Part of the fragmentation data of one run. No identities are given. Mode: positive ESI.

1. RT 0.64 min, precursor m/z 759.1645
m/z:
483.1021 279.0379 417.0519 435.0545 484.1101 321.0465 603.1498 261.0280 437.0563 419.0405 381.0663 441.0927 604.1444 543.1148 393.0803 191.0383 322.0555 466.5370 323.0641 274.0670 365.1063 348.0125 485.1098 428.4840 340.0240 537.1115 289.0035 759.1738
Intensity:
100 51 42 40 39 38 36 31 17 13 13 12 12 10 10 9 8 8 8 8 8 8 7 7 7 7 6 6

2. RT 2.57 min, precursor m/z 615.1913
m/z:
337.1042 338.1104 301.0721 339.1089
Intensity:
100 20 17 5

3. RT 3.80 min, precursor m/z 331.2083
m/z:
149.0603 105.0365 331.2068 106.0369 137.0630 270.9298 209.9274 329.1939 150.0645 193.0637 247.0818 113.0664 313.2133 319.1970 250.9472 249.8751 325.7856 150.9681 161.0207 259.0828 218.8683 272.9539 210.9425 174.9740 227.9110 230.9314 167.0171 183.9985
Intensity:
100 25 22 8 8 7 7 7 7 6 6 6 6 6 6 6 6 6 6 6 5 5 5 5 5 5 5 5

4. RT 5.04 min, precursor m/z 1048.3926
m/z:
226.1198 183.1500 624.3670 327.1660 323.1681 697.3733 211.1453 239.1116 598.3081 511.2817 286.1759 226.1538 280.1643 101.0730 282.1792 354.1815 169.1303 185.0913 735.9190 663.3774 408.2290 257.1264 309.1586 606.3582 784.9316 436.2558 198.1232 339.2056
Intensity:
100 42 39 37 34 24 23 22 18 17 16 16 15 15 15 15 14 14 14 14 14 14 14 13 13 13 13 12

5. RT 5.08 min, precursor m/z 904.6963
m/z:
226.1177 211.1417 183.1509 354.1762 339.2029 129.1010 533.3041 197.1264 697.3619 198.1269 511.2800 101.0716 507.2253 226.1551 227.1196 327.1667 625.3900 396.2275 115.0848 436.2619 227.1768 439.2596 261.1205 421.2740 864.4820 604.8287 323.1675 453.2500
Intensity:
100 40 40 31 25 18 16 15 15 15 15 15 14 14 14 14 13 12 12 11 11 11 11 11 11 10 10 10

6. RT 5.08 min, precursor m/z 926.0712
m/z:
226.1179 183.1485 354.1763 323.1738 211.1421 226.1500 110.0707 640.3820 198.1253 115.0847 217.1358 339.2020 327.1663 624.3676 470.2614 511.2872 507.2213 697.3736 298.1712 453.2443 227.1188 243.1453 566.3157 355.1829 436.2541 268.1302 474.2761 257.1201
Intensity:
100 51 35 26 26 21 21 18 18 18 17 16 16 15 15 15 14 13 13 13 13 13 13 13 12 12 12 11

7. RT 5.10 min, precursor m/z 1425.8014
m/z:
226.1185 436.2546 183.1485 511.2873 624.3729 211.1438 323.1705 598.2989 408.2608 640.3759 440.2449 327.1657 470.2400 437.2580 1189.9166 1190.1650 697.3655 893.9865 198.1232 1190.6608 1133.6215 640.8773 339.2041 1354.4337 226.1530 227.1221 260.1047 1190.4121
Intensity:
100 69 34 30 28 28 27 23 22 20 17 16 15 15 14 13 12 12 12 12 12 12 12 12 11 11 11 11

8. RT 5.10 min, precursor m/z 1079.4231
m/z:
226.1175 211.1443 183.1495 323.1682 354.1801 507.2191 129.1017 198.1256 453.2463 456.2743 436.2598 640.3830 444.2421 327.1623 309.1578 217.1397 905.5138 511.2813 101.0703 166.0592 946.5288 850.4622 342.1857 199.1079 421.2801 185.0971 415.2461 325.1874
Intensity:
100 46 40 27 20 18 18 18 17 16 16 15 15 15 13 13 13 13 13 12 12 12 11 11 11 11 11 10

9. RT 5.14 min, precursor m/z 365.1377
m/z:
237.1015 238.1024 219.0899 201.0784 255.1113 179.0212 363.2041 256.1107
Intensity:
100 22 19 19 10 7 5 5

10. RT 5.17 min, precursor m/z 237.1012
m/z:
237.1001 219.0922 201.0795 220.0925 183.0710 219.0544 111.0122 92.9463 98.9730 171.0305 110.9784 105.0363 186.9152 146.9938 131.0043 202.9389 210.9902 161.1103 215.0192 232.9585 179.0246
Intensity:
100 29 11 11 7 5 4 4 4 4 4 4 4 4 3 3 3 3 3 3 3

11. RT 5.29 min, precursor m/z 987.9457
m/z:
226.1186 183.1500 511.2882 598.2999 211.1432 323.1706 436.2534 327.1661 470.2458 624.3794 697.3680 217.1290 453.2445 185.0909 309.1539 110.0751 354.1821 286.1395 242.1504 197.1292 631.3715 648.4425 198.1270 626.3870 698.3640 753.4561 729.3972 444.2361
Intensity:
100 60 37 37 33 31 31 30 26 26 25 24 24 23 23 23 23 23 23 23 22 21 19 19 18 18 18 18

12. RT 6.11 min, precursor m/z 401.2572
m/z:
265.1313 247.1208 229.1110 266.1357 283.1455 211.0999 249.1530 248.1240 230.1110
Intensity:
100 54 20 14 11 9 6 5 5

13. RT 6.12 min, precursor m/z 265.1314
m/z:
265.1313 247.1207 229.1120 211.1021 248.1246 193.0710
Intensity:
100 55 17 15 6 2

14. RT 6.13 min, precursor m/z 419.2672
m/z:
265.1313 247.1217 229.1114 266.1367 211.1014 283.1449 248.1245
Intensity:
100 39 15 10 8 6 5

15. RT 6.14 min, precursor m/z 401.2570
m/z:
265.1318 247.1233 229.1094 249.1537 283.1422 211.1004 248.1241 309.1721 266.1367 247.0839 284.1491 265.1010
Intensity:
100 58 35 14 14 14 8 7 6 6 4 4

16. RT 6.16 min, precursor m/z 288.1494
m/z:
265.1323 247.1194 211.1020 229.1107 283.1441 266.1321 248.1253 176.9508 247.0107 246.1136 211.9484 153.0169 161.1379 174.0870 164.0876 199.8949 284.1429 134.9214 152.8987 162.9045 181.0497 250.9957
Intensity:
100 57 25 23 18 13 10 7 6 6 6 6 6 6 5 5 5 5 5 5 5 4

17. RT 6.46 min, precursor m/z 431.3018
m/z:
275.1525 223.0476 167.0216 349.1907 331.1801 203.1116 149.0110 131.0011 294.1926 293.1639 112.0266 257.1424 350.1928 276.1548 332.1829 239.1329 257.2126 183.1714 311.1761 185.0323 109.1009 258.1442 294.6982 225.0455 224.0517
Intensity:
100 75 70 69 51 45 42 34 32 31 26 22 14 11 11 11 10 10 8 6 6 5 5 4 4

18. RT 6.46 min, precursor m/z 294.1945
m/z:
275.1526 131.0011 167.0236 149.0132 257.1429 239.1299 223.0477 112.9910 276.1573 134.9939 98.9734 96.0919 255.1359 277.1592 159.0538 240.1321 194.9497 276.1045 237.1187 241.1273 146.9950 256.2032 133.0245 150.9832 279.1454
Intensity:
100 36 32 31 26 25 25 14 13 9 7 6 5 5 5 5 5 5 5 4 4 4 4 4 4

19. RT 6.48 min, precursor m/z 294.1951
m/z:
275.1506 167.0224 223.0464 239.1287 276.1585 257.1420 149.0124 273.1426 112.9926 131.0025 134.9960 193.0712 95.0991 228.9455 98.9731 204.9035 240.1338 153.1251 100.9762 147.0528 258.1380 271.0987 133.1012 225.0419 191.9104 201.0156 109.1003 117.0683
Intensity:
100 36 32 29 29 23 21 20 18 16 12 9 8 7 6 6 6 6 6 6 5 5 5 5 5 5 5 5

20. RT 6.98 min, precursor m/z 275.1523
m/z:
275.1532 257.1422 239.1335 240.1316 258.1488 128.9846 112.9952 169.0543 165.0022 146.9919 259.1688 205.0728 241.1649 98.9750 127.0010 213.1499 215.0992
Intensity:
100 32 24 3 3 2 2 2 2 2 2 2 2 1 1 1 1

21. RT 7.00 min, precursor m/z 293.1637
m/z:
275.1519 293.1633 239.1320 257.1398 276.1566
Intensity:
100 54 23 23 14

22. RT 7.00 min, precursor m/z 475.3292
m/z:
275.1525 293.1617 257.1401 239.1308 276.1566 294.1694 311.1689
Intensity:
100 42 16 12 9 5 5

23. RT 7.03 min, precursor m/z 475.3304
m/z:
275.1527 293.1625 257.1407 239.1306 294.1637 276.1567
Intensity:
100 36 29 13 10 9

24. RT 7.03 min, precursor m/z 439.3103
m/z:
275.1516 293.1634 257.1430 239.1305 276.1544 437.2389
Intensity:
100 33 17 13 12 4

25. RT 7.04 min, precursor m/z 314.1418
m/z:
275.1512 293.1628 239.1330 105.0352 149.0605 257.1413 276.1576 271.0992 277.1558 311.1718 309.1367 95.0884 255.0999 295.1572 150.0627 308.1433 297.1562 291.1358
Intensity:
100 46 28 23 19 13 8 7 7 6 5 5 5 5 5 5 4 4

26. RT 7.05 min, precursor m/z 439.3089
m/z:
275.1526 293.1646 257.1429 239.1301 311.1745 276.1590 419.1750 203.0964 294.1619
Intensity:
100 48 37 16 11 7 5 4 4

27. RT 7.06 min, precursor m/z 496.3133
m/z:
275.1521 293.1620 309.1332 317.1759 255.1056 257.1405 311.1713 184.0715 291.1249 310.1433 329.2041 239.1321 95.0834 276.1573 258.1473 331.2120 308.1382 182.9771 221.0432 260.1523 270.8653 162.9709 311.1445 258.2309 327.1775 269.1234 289.1075 361.0235
Intensity:
100 28 28 19 11 10 10 7 7 7 7 7 6 6 6 6 6 6 6 6 5 5 5 5 5 5 5 5

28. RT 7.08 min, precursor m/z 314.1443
m/z:
275.1508 293.1628 149.0596 105.0342 311.1718 257.1418 276.1550 174.9863 151.0309 278.1908 239.1317 159.0118 251.0681 84.9582 135.1159 279.1839 142.9981 207.0825 258.1486 235.0706 108.0904 199.8714 205.0082 228.9752 242.0953 165.0386 271.0851 253.1153
Intensity:
100 44 33 23 13 12 11 9 9 9 8 8 7 7 7 7 6 6 6 6 6 6 6 6 5 5 5 5

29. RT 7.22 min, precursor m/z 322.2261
m/z:
303.1837 167.0229 149.0117 285.1748 304.1870 223.0489 267.1605 131.0030 112.9901 301.1642 268.1664 112.0310 116.9893 185.0326 286.1831 286.2393 287.1508 285.2404
Intensity:
100 36 24 21 18 15 15 14 9 7 7 6 5 5 4 4 4 4

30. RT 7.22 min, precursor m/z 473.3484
m/z:
303.1840 223.0488 359.2098 167.0231 322.2273 377.2199 217.1290 321.1960 149.0119 267.1642 285.1769 131.0024 304.1862 112.0273 285.2430 322.7327 360.2075 121.0313 211.2056 378.2224 151.1480 286.1705 109.1016 150.0167 340.2215 287.1723 224.0513
Intensity:
100 69 55 48 46 38 36 30 26 24 23 20 17 16 15 13 10 9 6 6 5 5 4 4 4 4 4

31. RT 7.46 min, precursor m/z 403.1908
m/z:
311.1875 329.2014 293.1841 312.2003 145.1019 201.1674 204.8899 366.9719 401.2238 115.9715 331.2092 328.9939 294.1934 171.0354 353.2198 291.1563 303.1781 331.1183 149.0525 159.1118 187.1097 376.2784 290.0039 116.9967 293.1330 324.7945 181.1094 231.0847
Intensity:
100 61 19 16 8 8 8 8 8 8 8 8 7 7 7 7 7 7 7 6 6 6 6 6 6 6 6 6

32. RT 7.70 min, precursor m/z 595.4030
m/z:
335.1890 317.1791 336.1934 318.1807
Intensity:
100 58 17 15

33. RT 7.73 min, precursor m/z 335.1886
m/z:
335.1922 317.1787 189.0027 185.0100 318.1816 130.9987 165.0031 140.9860 186.9905 154.9984 167.0330 174.9894 170.9962 132.9937 213.0108 161.0118 148.9930 184.9913 191.0323 136.9882 150.9774 333.1427 153.9952 211.0032 183.0063 179.0063 236.0459 254.0580
Intensity:
100 74 34 19 18 15 15 15 14 13 13 12 12 11 11 10 10 10 9 9 9 8 8 8 8 8 7 7

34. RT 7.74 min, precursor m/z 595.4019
m/z:
335.1887 317.1800 336.1922 318.1794
Intensity:
100 69 22 8

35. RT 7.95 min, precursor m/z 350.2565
m/z:
331.2155 295.1950 149.0094 313.2753 313.2058 167.0236 223.0496 199.0239 114.0195 109.1033 296.1996 325.1488 131.0031 97.0674 314.2764 311.1906 257.2594 95.0764 311.1139 327.1626 289.1098 91.0514 139.0037 151.0202 162.1053 239.2382 245.1110 100.9883
Intensity:
100 58 36 35 31 26 16 10 10 10 10 10 9 9 8 8 8 8 8 8 8 8 7 7 7 7 7 7

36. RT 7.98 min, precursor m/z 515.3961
m/z:
331.2137 350.2549 223.0473 350.7575 387.2410 231.1445 112.0292 295.1894 405.2524 167.0236 313.2040 349.2191 388.2523 240.1476 313.2699 406.2605 332.2216 232.9933 149.0144 224.0524 203.1284 180.9842 352.2406 193.8800 440.1285 296.2075 334.2061 409.2519
Intensity:
100 68 62 39 38 34 33 33 31 21 18 17 16 13 12 11 11 7 7 7 7 6 6 6 6 5 5 5

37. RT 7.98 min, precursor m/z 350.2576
m/z:
331.2185 167.0237 313.2060 223.0482 314.2769 112.0291 129.0701 174.9919 95.0842 315.2138 332.2226 131.0019 313.2937 293.1784 239.2348 275.2579 134.9934 239.0713 327.1560 136.9517 186.1368 109.1037 136.1227 331.2641 149.1025 189.0249 297.1070 112.9841
Intensity:
100 38 30 21 12 11 10 9 9 9 9 8 8 7 7 7 6 6 6 6 6 6 6 5 5 5 5 5

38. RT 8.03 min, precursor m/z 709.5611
m/z:
353.2658 379.2834 380.2836 343.1916 354.2669 184.0702 361.1997
Intensity:
100 62 17 9 8 7 5

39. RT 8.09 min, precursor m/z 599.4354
m/z:
337.2050 319.1955 355.2157 338.2088 356.2178 320.2000
Intensity:
100 26 23 18 5 4

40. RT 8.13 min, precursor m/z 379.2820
m/z:
379.2797 337.2050 319.1960 184.0709 281.1098 338.1972 355.2120 194.1132 225.0447 356.2252 171.9725 111.1156 163.1446 336.1903 149.0142 357.2377 174.9932 185.1677 140.9888 144.9808 295.1630 323.2263 134.0002 205.0866 179.0157 199.0305 264.2705 320.1889
Intensity:
100 44 16 16 13 11 11 10 9 9 9 9 9 8 8 8 8 8 7 7 7 7 7 7 7 7 7 7

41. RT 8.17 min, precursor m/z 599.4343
m/z:
337.2061 319.1940 338.2094 355.2156 356.2211
Intensity:
100 26 22 18 4

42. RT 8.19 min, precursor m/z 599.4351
m/z:
337.2058 338.2083 319.1929 355.2138 320.1984
Intensity:
100 22 21 18 4

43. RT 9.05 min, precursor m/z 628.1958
m/z:
355.0697 299.0632 223.0648 225.0426 356.0702 359.0265 285.0082 357.0711 303.0191 300.0578 371.1020 301.0603 281.0479 266.9993 373.0856 267.9980 224.0631 286.0121 341.0162 360.0388 372.0987 304.0219 268.9937 207.0353 361.0258 227.0301 429.0884 358.0673
Intensity:
100 65 47 40 34 27 24 22 18 17 16 15 14 14 14 12 12 12 11 11 10 9 9 8 8 7 7 7

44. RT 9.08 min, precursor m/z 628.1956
m/z:
355.0692 299.0606 223.0636 225.0429 285.0090 359.0305 356.0702 357.0712 266.9967 303.0238 268.9770 149.0452 373.0733 281.0508 429.0874 300.0617 358.0732 361.0234 301.0578 167.0549 374.0843 360.0273 375.0814 224.0670 341.0165 372.1112 431.0947 373.1017
Intensity:
100 71 60 47 42 34 33 16 16 15 13 13 12 12 11 11 10 10 10 10 9 8 8 8 7 7 6 6

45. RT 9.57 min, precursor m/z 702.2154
m/z:
355.0690 184.0735 299.0611 359.0277 223.0651 356.0696 225.0414 371.1015 360.0279 429.0893 285.0095 357.0678 300.0636 361.0309 167.0543 281.0549 286.0123 373.0826 372.1037 341.0178 374.0825 224.0661 303.0273 297.0810 301.0592 226.0436 358.0736 227.0226
Intensity:
100 66 57 50 48 29 27 23 21 20 20 18 17 12 12 12 11 11 10 9 9 7 7 6 6 6 6 6

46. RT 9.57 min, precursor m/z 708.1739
m/z:
184.0736 708.1747 357.0693 224.0644 356.0639 228.0219 301.0653 299.0795 361.0240 300.0665 185.0755 362.0308 375.0881 285.0047 345.0068 359.0681 432.0948 358.0744 126.0023 328.0508 249.1460 284.0439 287.0015 167.0565 359.0348 283.0533 285.0328 87.0432
Intensity:
100 41 26 11 10 10 10 9 8 8 8 7 7 7 7 6 6 6 6 6 6 6 5 5 5 5 5 5

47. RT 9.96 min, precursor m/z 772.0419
m/z:
355.0701 299.0646 359.0266 371.1000 429.0877 225.0432 341.0209 285.0152 629.5566 373.0834 631.5646 184.0725 227.0269 628.5471 503.1083 303.0386 223.0780 239.1010 268.9695 549.4904 285.0575 303.0108 445.1187 474.2653 167.0610 213.1172 325.1051 285.1882
Intensity:
100 53 49 32 25 24 20 17 15 11 10 9 9 8 7 7 7 7 7 7 6 6 6 6 6 6 6 6

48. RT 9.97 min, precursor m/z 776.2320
m/z:
355.0710 299.0620 359.0271 356.0710 223.0639 371.1024 357.0670 360.0302 285.0099 429.0885 225.0435 373.0876 300.0632 167.0559 297.0847 430.0870 341.0184 281.0529 361.0256 372.1048 239.0940 374.0836 445.1188 342.0206 303.0192 301.0590 431.0818 224.0680
Intensity:
100 63 44 37 33 26 21 19 18 18 17 16 16 15 13 13 12 11 10 8 8 7 7 7 6 6 6 6

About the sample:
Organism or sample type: Homo sapiens
Mass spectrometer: maXis
Sample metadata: method: positive ESI, C18 RP-UPLC, maXis Impact, 10 uL injection; clinical group: healthy; extract: methanol-water (4:1); material: breast milk
Accession: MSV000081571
